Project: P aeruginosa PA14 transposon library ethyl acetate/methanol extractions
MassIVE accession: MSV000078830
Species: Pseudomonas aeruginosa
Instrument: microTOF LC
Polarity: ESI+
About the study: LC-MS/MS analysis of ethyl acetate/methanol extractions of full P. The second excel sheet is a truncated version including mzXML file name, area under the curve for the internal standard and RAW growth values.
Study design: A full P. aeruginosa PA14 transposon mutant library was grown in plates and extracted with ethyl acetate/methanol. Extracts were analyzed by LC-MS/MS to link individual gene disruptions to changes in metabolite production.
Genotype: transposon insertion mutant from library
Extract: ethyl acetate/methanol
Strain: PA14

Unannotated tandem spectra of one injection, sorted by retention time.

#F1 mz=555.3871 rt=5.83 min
187.0561 256
189.9521 143
211.1332 532
212.1357 256
239.1653 202
270.1924 153
335.2676 157
357.1898 905
358.1998 192
385.2242 443
386.2557 177
409.2952 999
410.3024 359
513.3130 148

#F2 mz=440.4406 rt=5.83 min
71.0809 97
123.1260 85
126.0573 73
154.0935 75
283.1480 80
283.2661 742
284.2711 210
300.2933 346
301.2997 73
340.3210 999
341.3302 318
366.3249 68
371.1599 75
437.2452 61

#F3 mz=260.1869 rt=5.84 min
146.0554 178
147.0761 434
148.0765 208
158.0592 232
162.0590 190
174.0471 172
175.0633 999
176.0712 143
186.0619 190
187.0588 226
188.0747 202
189.0833 119
214.1235 149
244.1743 172

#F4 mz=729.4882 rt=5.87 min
166.0920 150
239.1637 354
315.1059 999
316.1046 168
386.2173 154
437.3297 936
438.3416 204
531.2791 563
532.2852 227
583.3857 368
625.8682 164
685.4388 268
686.4283 395
687.4268 191

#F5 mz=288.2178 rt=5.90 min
130.0676 166
146.0665 181
162.0588 174
172.0847 116
174.0585 120
175.0637 807
176.0730 205
186.0575 999
187.0638 224
188.0746 228
200.0690 247
202.0877 154
214.0860 158
286.1842 876

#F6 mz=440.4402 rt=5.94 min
81.0711 80
97.0682 58
102.0959 58
128.1051 52
143.0853 76
283.2650 999
284.2643 146
285.3188 51
300.2929 208
340.3271 779
341.3213 148
366.3248 58
379.3464 66
384.3674 62

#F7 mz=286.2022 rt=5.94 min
104.0534 89
146.0780 116
159.0624 99
174.0544 257
175.0678 472
176.0711 140
186.0605 999
187.0814 109
188.0716 219
189.0810 219
198.1025 130
199.0636 99
216.1148 116
284.3342 164

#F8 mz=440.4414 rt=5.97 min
81.0710 118
83.0863 91
103.0932 97
184.1715 66
283.2642 685
284.2765 229
300.3004 205
301.2888 54
315.1642 75
340.3246 999
341.3295 371
367.3377 75

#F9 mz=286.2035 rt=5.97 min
147.0800 259
159.0752 169
161.0946 229
174.0522 199
175.0663 884
183.0663 205
186.0586 999
188.0749 933
189.0843 223
198.1008 229
200.0746 283
201.0865 187
202.0931 169
284.3288 181

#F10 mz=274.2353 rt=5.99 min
146.0665 113
154.0142 104
156.0220 82
159.0902 265
160.0790 221
174.1310 104
186.0625 104
212.1039 104
218.1622 122
231.1643 113
245.1811 130
258.1882 586
259.1987 274
272.2099 999

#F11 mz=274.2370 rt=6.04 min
92.0666 114
159.0735 347
170.0840 114
172.0767 126
173.0815 126
202.0881 122
230.1600 182
231.1648 288
244.1736 249
249.1299 162
258.1915 999
259.1941 639
260.2000 245
272.2036 501

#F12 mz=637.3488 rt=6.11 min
84.0595 80
129.9878 87
133.1242 82
147.1260 206
163.0261 98
239.0542 377
337.0262 500
339.1421 82
393.0839 313
413.0439 82
469.1183 152
525.1818 346
581.2400 999
582.2446 395

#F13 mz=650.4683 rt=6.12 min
135.1173 400
144.0783 945
153.1297 999
166.1088 527
177.1131 418
260.1657 490
325.2707 418
337.0207 436
395.2144 436
501.3359 490
520.1636 872
535.3044 418
583.2765 436
607.7437 763

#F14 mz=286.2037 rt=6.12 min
91.0541 139
118.0655 112
119.0788 172
159.0706 125
175.0701 994
186.0589 999
187.0629 144
188.0761 455
200.0693 316
202.0921 200
203.0950 144
205.2171 116
214.0863 121
270.1607 125

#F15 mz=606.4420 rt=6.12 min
70.0689 724
199.0997 896
229.0664 965
234.1496 999
243.1297 724
250.1873 931
286.1702 655
325.2707 689
334.3346 862
408.2071 931
470.8292 793
603.4149 862

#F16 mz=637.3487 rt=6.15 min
147.1175 319
163.0099 78
175.0156 76
239.0483 94
337.0252 913
338.0096 78
393.0897 820
469.1249 120
525.1855 313
526.1791 243
581.2412 999
582.2449 331
583.2510 98
606.3932 82

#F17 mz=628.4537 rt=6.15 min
89.0581 824
124.1254 724
133.0875 524
144.0784 949
178.1241 924
183.0925 849
377.3258 524
409.9348 999
432.2747 524
562.8757 599

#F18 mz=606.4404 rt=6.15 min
89.0641 911
133.0875 735
144.0860 794
155.1875 705
166.0990 999
326.2718 647
330.1519 705
337.0092 617
410.3092 735
437.2322 970
450.8791 823
496.4952 735
584.8943 941
604.0723 705

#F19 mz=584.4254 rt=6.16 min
89.0581 945
172.0766 540
188.1031 918
252.9779 675
262.1230 540
283.2662 864
301.1008 540
323.1933 864
383.2052 918
391.3590 810
465.2443 540
564.3697 999
581.3731 594
582.3796 567

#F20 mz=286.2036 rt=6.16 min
147.0712 235
151.0545 148
159.0706 139
160.0907 195
175.0614 473
176.0713 117
185.0903 165
186.0602 999
188.0744 504
192.0754 113
200.0724 109
201.0744 143
284.2083 178
284.3293 135

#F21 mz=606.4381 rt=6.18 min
144.0786 999
155.0766 710
177.1220 578
221.1484 605
289.1980 657
303.1399 631
323.3314 736
333.2057 920
360.4204 552
378.2308 578
399.2680 684
479.2772 657
496.2830 657
537.3131 605

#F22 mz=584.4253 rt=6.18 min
102.0800 604
124.0830 812
177.1135 999
217.1662 583
289.1655 479
337.0448 541
366.2892 895
413.2850 416
421.2477 832
422.2486 395
437.3221 812
563.3757 437
565.3595 458
566.4361 458

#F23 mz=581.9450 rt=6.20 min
155.1004 783
239.1608 729
275.0450 864
296.1992 729
333.1940 702
345.9618 621
350.1836 513
440.2370 999
507.2775 729
526.1862 567
540.8503 864
563.3757 756
565.3984 540
579.3893 540

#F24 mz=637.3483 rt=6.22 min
83.0516 64
147.1186 73
239.0509 117
260.9964 64
295.1148 62
337.0284 789
338.0306 106
393.0887 526
394.0928 64
413.0671 68
469.1166 136
525.1790 499
581.2443 999
582.2466 223

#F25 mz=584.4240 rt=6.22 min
144.0860 421
170.2004 484
177.1132 999
199.1088 484
239.1605 531
385.2131 468
437.3315 656
437.9922 453
458.2996 515
524.3445 500
539.3236 453
540.3752 859
540.9088 671
541.9173 437

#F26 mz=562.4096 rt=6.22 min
108.0840 541
134.0968 341
163.0018 376
163.1510 588
181.1590 999
199.1807 270
208.0118 329
307.1927 306
316.1955 400
355.1989 388
436.3396 400
556.4517 270
559.5055 317
560.4187 294

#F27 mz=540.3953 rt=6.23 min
167.1127 537
260.1658 574
333.1935 611
335.2211 444
340.3289 444
341.3057 500
375.2114 481
401.2057 462
414.2697 444
525.2937 407
526.6533 999
537.3890 999
537.9536 315
538.4483 722

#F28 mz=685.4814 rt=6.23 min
288.1903 999
304.2058 542
307.1033 656
511.1316 571
537.4157 970
609.3950 970

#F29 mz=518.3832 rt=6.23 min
177.1302 999
230.1483 685
286.9472 599
305.2518 542
483.1217 714

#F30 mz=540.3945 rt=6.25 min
89.0606 631
133.1028 368
166.0841 613
175.0914 350
211.0842 333
257.1823 438
291.2062 368
334.7075 526
399.2669 421
483.6819 824
537.3923 999
537.5857 263
538.3934 526

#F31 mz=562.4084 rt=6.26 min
153.1296 632
163.1520 896
181.1618 999
191.1840 397
199.1703 735
200.1804 412
243.1421 294
385.2665 323
392.9491 294
422.2476 338
500.5510 662
536.4551 353
559.4073 515
560.4279 294

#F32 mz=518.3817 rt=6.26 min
159.0705 843
177.1130 843
181.0968 968
191.1928 749
199.1446 749
233.1556 655
277.1945 655
477.3521 718
493.0494 718
503.3644 812
507.2906 999
515.9413 687
516.4627 843

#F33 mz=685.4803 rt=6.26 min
353.0754 999
384.1663 811
483.1633 656
540.3747 624
551.3056 718
665.5815 656

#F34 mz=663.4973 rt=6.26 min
251.0449 95
327.0776 166
383.1437 253
384.1413 166
399.0122 95
439.2065 496
440.2093 179
495.2695 746
496.2722 276
551.3303 999
552.3343 271
553.3347 143
607.3965 700
608.3922 184

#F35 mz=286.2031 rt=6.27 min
117.0633 164
130.0677 181
158.0511 158
162.0589 199
175.0632 999
177.0706 204
186.0577 450
189.0745 222
202.0788 204
233.8374 263
256.1610 175
258.1872 333
272.2104 596
273.2122 286

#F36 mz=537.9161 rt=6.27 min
144.0782 999
166.0841 375
199.1086 287
247.1916 450
269.0306 412
292.2187 362
311.0477 325
312.3306 412
315.1985 287
384.9788 337
459.2959 462
481.2596 437
525.2933 425
527.1942 524

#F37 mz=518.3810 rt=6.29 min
144.0749 976
166.0925 999
184.0772 581
241.0570 535
260.1762 511
289.1651 697
447.0704 442
479.2905 488
499.3686 535
515.3821 511
516.3765 558

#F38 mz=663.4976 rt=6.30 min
147.1217 78
307.1146 78
327.0821 276
383.1440 353
384.1548 85
439.1999 504
440.2126 247
495.2690 999
496.2712 219
551.3336 917
552.3348 288
607.3929 360
608.4018 158
609.3986 99

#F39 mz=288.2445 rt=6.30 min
146.0624 98
148.0767 108
157.0592 91
174.0557 91
175.0636 579
186.0623 484
188.0775 146
202.0836 108
216.1057 95
258.1926 339
272.2066 830
273.2105 525
274.2101 85
286.1828 999

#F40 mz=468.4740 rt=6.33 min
83.0922 46
85.0618 64
102.0976 120
123.1190 54
241.1162 46
257.2437 51
311.2996 515
312.3050 109
328.3277 211
368.3578 999
369.3612 265
370.3708 50
394.3784 59
413.3796 51

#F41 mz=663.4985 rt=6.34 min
327.0797 78
383.1384 307
384.1487 66
439.2043 528
440.2078 124
495.2660 999
496.2711 319
497.2776 56
551.3303 745
552.3323 214
553.3292 71
607.4007 308
608.3935 181

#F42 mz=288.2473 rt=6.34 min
172.0765 109
174.0583 179
175.0705 448
176.0694 237
186.0640 171
188.0695 339
230.1675 113
245.2313 135
256.1815 113
258.1902 295
272.2011 947
273.2088 649
275.2241 124
286.1847 999

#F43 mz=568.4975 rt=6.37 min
102.0922 298
212.1131 46
241.1354 122
268.1839 51
270.1919 42
311.3035 254
317.2610 86
328.3274 93
368.3548 999
369.3582 300
392.2285 42
394.3850 56
451.4465 48
477.2259 49

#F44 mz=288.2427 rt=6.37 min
109.1133 193
146.0642 375
162.0587 177
172.0845 326
174.0551 270
175.0703 861
186.0599 701
187.0623 248
188.0731 480
202.0837 254
203.1036 154
232.1634 303
272.2024 193
286.1830 999

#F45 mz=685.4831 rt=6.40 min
159.0706 533
197.0543 533
286.1810 777
327.2281 422
349.0864 999
355.2228 999
404.1860 599
440.2094 489
496.2821 444
497.2812 466
540.7455 710
545.2164 489
546.2588 489
640.4170 422

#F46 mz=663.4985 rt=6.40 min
327.0838 115
383.1460 275
384.1530 72
439.2079 554
440.2111 127
495.2710 999
496.2711 401
497.2854 70
551.3333 861
552.3376 210
607.3945 337
608.3976 133

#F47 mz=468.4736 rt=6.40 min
102.0953 57
224.0295 46
311.2997 472
312.3030 65
328.3275 200
368.3542 999
369.3591 134

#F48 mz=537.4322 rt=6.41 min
83.0865 79
129.0883 93
159.0786 76
177.1674 157
184.1636 76
199.2077 79
247.2430 93
257.2521 202
260.1760 96
265.2636 86
299.0359 89
496.2975 999
497.3072 165
498.3150 89

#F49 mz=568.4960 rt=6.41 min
79.0580 69
102.0964 101
109.1069 57
241.1459 57
265.2592 88
271.2519 69
294.0546 67
311.3009 316
312.2181 55
333.2981 62
368.3600 999
369.3561 187
370.3586 110
512.4005 58

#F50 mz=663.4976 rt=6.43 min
327.0874 65
383.1498 207
384.1480 87
439.2061 559
440.2128 129
495.2682 999
496.2731 312
497.2769 49
551.3319 616
552.3362 221
553.3434 97
607.3929 284
608.3972 107

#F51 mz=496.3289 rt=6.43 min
175.1505 938
283.2446 575
317.3185 908
325.1902 999
340.3170 848
386.2181 848
470.2899 727
493.3468 817

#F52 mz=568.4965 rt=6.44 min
102.0953 176
123.1260 195
241.1557 89
270.1925 100
283.2553 84
284.2969 168
286.1701 89
294.0601 95
311.2956 422
312.2969 154
368.3554 999
369.3553 198
370.3499 97
474.4599 89

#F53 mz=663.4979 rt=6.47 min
307.1076 71
327.0853 115
383.1455 299
384.1498 55
439.2042 514
440.2094 119
495.2652 999
496.2725 315
497.2761 85
551.3297 696
552.3317 212
607.3988 305
608.3898 129
661.4871 184

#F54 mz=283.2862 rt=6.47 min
92.9122 115
95.0874 101
97.0734 131
119.0900 175
120.0565 101
163.1178 128
175.0656 98
180.0838 175
183.0807 131
186.0608 112
195.0990 98
198.0930 186
226.0995 999
227.1068 248

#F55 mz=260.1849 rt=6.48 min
146.0586 118
147.0676 185
148.0761 112
175.0671 999
176.0707 157
186.0580 174
187.0635 118
188.0703 196
189.0740 320
242.1558 185
245.1807 123
257.1100 118
258.1946 157

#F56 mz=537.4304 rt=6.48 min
93.0720 74
258.2560 51
259.1172 59
317.2267 45
377.1140 49
443.0881 53
496.2978 999
497.3000 133
498.2780 44
513.6260 47
535.3912 49

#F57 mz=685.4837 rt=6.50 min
162.1561 469
327.0774 428
327.2327 550
354.3095 775
383.1543 999
384.0032 408
440.2089 530
495.2578 469
496.2701 428
552.3322 591
616.4316 652
664.4790 591
681.4111 428
682.4764 489

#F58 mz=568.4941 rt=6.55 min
81.0767 96
102.0925 166
123.1187 189
133.0871 102
147.0464 118
176.0285 125
219.1613 99
311.2989 215
329.3177 99
361.6907 86
367.2887 99
368.3592 999
369.3559 240
394.3649 86

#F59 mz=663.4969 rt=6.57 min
251.0495 85
327.0880 172
383.1393 315
384.1389 113
439.2016 721
440.2083 168
495.2662 999
496.2737 200
497.2667 78
551.3288 864
552.3310 361
607.3912 347
608.4012 145
661.4789 56

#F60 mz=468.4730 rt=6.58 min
311.2955 433
312.3031 151
313.3332 60
328.3217 191
368.3532 999
369.3594 185
370.3733 61
443.3028 41

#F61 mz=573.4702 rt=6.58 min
94.0647 530
175.0656 510
188.1111 550
286.1909 795
306.1758 408
330.1276 591
370.3733 550
371.3676 489
393.1882 612
465.2427 489
535.1995 999
543.3854 469

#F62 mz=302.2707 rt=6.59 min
174.0550 208
198.1020 260
218.9629 281
230.1589 531
244.1836 385
245.1789 322
258.1946 271
260.1855 343
271.1985 219
286.2205 634
287.2227 999
300.2332 406

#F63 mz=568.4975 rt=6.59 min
73.9025 75
81.0767 82
96.0908 97
123.1199 230
284.1671 72
311.3022 335
360.7212 85
368.3557 999
369.3564 150
394.3742 87
465.2014 82
527.2895 95
529.2878 80
532.8721 90

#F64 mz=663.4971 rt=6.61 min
307.1155 70
327.0845 94
328.0889 60
383.1442 364
384.1456 68
439.2039 658
440.2074 95
495.2659 999
496.2721 246
551.3314 721
552.3285 231
553.3391 53
607.3935 334
608.3970 147

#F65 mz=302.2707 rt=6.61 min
91.0599 325
146.0585 300
162.0584 524
212.2428 337
228.1018 337
230.1763 237
231.1638 312
272.2138 212
286.2209 999
287.2291 987
288.2324 300
300.2424 300

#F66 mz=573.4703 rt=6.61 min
123.1185 525
251.0542 749
275.1490 525
312.2908 350
319.2164 600
368.3517 725
369.3555 749
370.3607 999
401.1657 475
570.4540 800
571.4959 525

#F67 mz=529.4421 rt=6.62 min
329.2131 365
350.0504 365
381.2844 365
527.2830 999

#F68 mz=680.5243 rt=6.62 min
327.0737 64
383.1377 213
439.2003 342
440.2047 105
495.2721 999
496.2796 203
497.2619 115
551.3332 520
552.3316 105
607.3915 437
608.4004 190
663.4528 305
664.4437 85
665.4613 56

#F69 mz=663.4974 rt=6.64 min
327.0787 128
383.1447 487
384.1464 119
439.2025 660
440.2064 227
495.2693 999
496.2727 314
497.2674 63
551.3312 835
552.3329 264
607.3942 314
608.3947 134

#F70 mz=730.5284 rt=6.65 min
144.0781 50
509.3327 42
685.4394 385
686.4406 999
687.4420 419
688.4450 74

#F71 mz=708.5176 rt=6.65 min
133.0873 465
177.1163 493
265.1759 438
328.0931 397
333.1949 342
377.3129 397
419.2271 356
439.2040 520
495.2643 794
498.3854 356
551.3265 999
553.3427 424
607.3800 589
608.3956 794

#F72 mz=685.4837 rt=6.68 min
89.0578 507
155.1075 521
183.2126 435
201.0646 406
232.1340 565
361.3629 492
388.2740 348
439.1976 623
441.2115 435
465.2975 999
553.3563 912
597.5703 420
610.4001 377
666.4678 594

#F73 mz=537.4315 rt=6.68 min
287.1837 628
369.2029 571
434.1570 542
439.2321 685
440.3282 999
474.3611 628
497.3032 656
499.3665 571

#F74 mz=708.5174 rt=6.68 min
144.0854 226
177.1125 250
188.1023 226
221.1282 226
326.7888 312
397.0780 242
413.2957 234
440.2112 351
471.3118 312
495.2695 570
551.3303 546
607.3813 999
613.1750 304
664.4531 281

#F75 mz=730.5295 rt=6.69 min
685.4362 354
686.4400 999
687.4405 311
688.4423 93

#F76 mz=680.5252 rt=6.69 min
383.1419 170
439.2022 570
440.2169 110
495.2679 829
496.2714 110
538.3893 122
551.3287 999
552.3242 245
607.3940 560
608.3976 122
609.3935 161
663.4585 185
664.4503 122
676.8422 101

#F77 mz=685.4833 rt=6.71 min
89.0576 694
144.0775 575
166.0915 575
275.1697 474
465.9843 982
495.2289 474
496.2641 796
497.2775 508
553.3313 999
554.5853 525
609.4166 610
642.4491 474
645.6504 660
676.5754 610

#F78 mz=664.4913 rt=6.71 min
251.0542 62
327.0761 108
383.1445 343
384.1438 117
439.2024 489
440.2049 161
495.2656 999
496.2708 384
497.2780 71
551.3322 949
552.3300 277
553.3474 74
607.3942 290
608.3958 136

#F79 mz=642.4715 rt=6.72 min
89.0636 773
117.0903 612
124.0821 451
144.0775 580
221.1372 435
232.1335 435
233.1641 403
266.1721 467
271.1453 387
333.1826 999
379.1707 403
523.2472 532
555.3362 516
595.3272 387

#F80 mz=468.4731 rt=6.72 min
85.0672 71
95.0872 88
123.1183 86
172.1195 314
208.0749 88
273.0590 117
311.2978 340
312.2879 108
328.3178 254
329.3282 71
368.3560 999
369.3581 183
370.3723 140
392.1767 120

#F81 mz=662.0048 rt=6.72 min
307.1091 55
327.0778 71
363.1828 42
383.1428 349
384.1430 50
439.2033 630
440.2082 95
495.2662 999
496.2715 279
551.3282 723
552.3308 192
607.3926 290
608.4004 81

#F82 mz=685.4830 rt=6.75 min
147.8905 362
210.1131 500
353.1595 375
440.2139 600
441.2132 512
495.2567 362
496.2782 625
497.2625 525
608.4418 375
609.3926 999
620.9202 387
650.9127 387
651.0266 425
651.9052 487

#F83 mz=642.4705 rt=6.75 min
89.0581 763
166.0925 999
188.1031 708
243.1198 545
289.1542 563
341.3410 527
371.2338 654
419.2276 545
421.2531 836
437.2455 563
543.0159 545
582.4304 690
604.0253 763
639.5464 618

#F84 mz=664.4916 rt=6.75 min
307.1166 43
327.0852 94
383.1434 303
384.1486 58
439.2046 584
440.2078 163
495.2691 999
496.2725 263
497.2747 43
551.3336 676
552.3350 274
553.3426 58
607.3905 252
608.4002 61

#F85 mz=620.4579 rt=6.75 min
89.0641 317
133.0875 696
144.0783 262
193.1546 186
240.9579 999
242.9581 420
341.2350 227
378.2798 207
409.1594 193
411.1530 386
521.5895 193
577.3411 530
578.3481 372
580.3452 275

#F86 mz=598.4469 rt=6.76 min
89.0581 175
144.0898 171
168.9801 126
221.1385 122
245.1217 89
309.1397 85
331.1720 118
396.3686 93
459.3236 81
481.2601 118
533.3302 118
538.3766 89
595.5175 89
596.2990 999

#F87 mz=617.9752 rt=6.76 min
133.0875 411
144.0802 991
166.0925 830
232.1349 266
240.9665 330
242.9551 298
258.1750 266
409.1545 346
421.2369 266
455.3568 435
499.3685 459
577.3436 999
578.3416 306
579.3367 306

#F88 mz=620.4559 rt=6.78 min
89.0602 331
133.0876 764
144.0785 301
221.1455 316
240.9649 999
242.9602 448
265.2180 250
409.1586 492
410.1378 257
449.8108 264
569.3826 264
577.3566 632
579.3387 492
581.3424 323

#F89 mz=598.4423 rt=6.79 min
89.0606 93
133.0965 62
144.0831 93
154.1729 73
166.0971 82
233.0003 77
289.1870 73
359.3560 64
438.9536 95
443.2914 68
469.3887 75
573.0084 101
595.3494 68
596.2966 999

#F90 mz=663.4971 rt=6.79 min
251.0552 64
307.1123 91
327.0822 108
383.1428 364
384.1520 68
439.2076 547
440.2083 156
495.2697 999
496.2723 329
497.2806 62
551.3325 924
552.3381 354
607.4000 449
608.4031 121

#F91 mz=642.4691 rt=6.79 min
133.0876 622
144.0785 999
153.1693 555
207.1303 622
227.0932 710
244.1747 466
388.2005 954
443.2914 555
455.3300 622
598.4304 511
640.4834 466
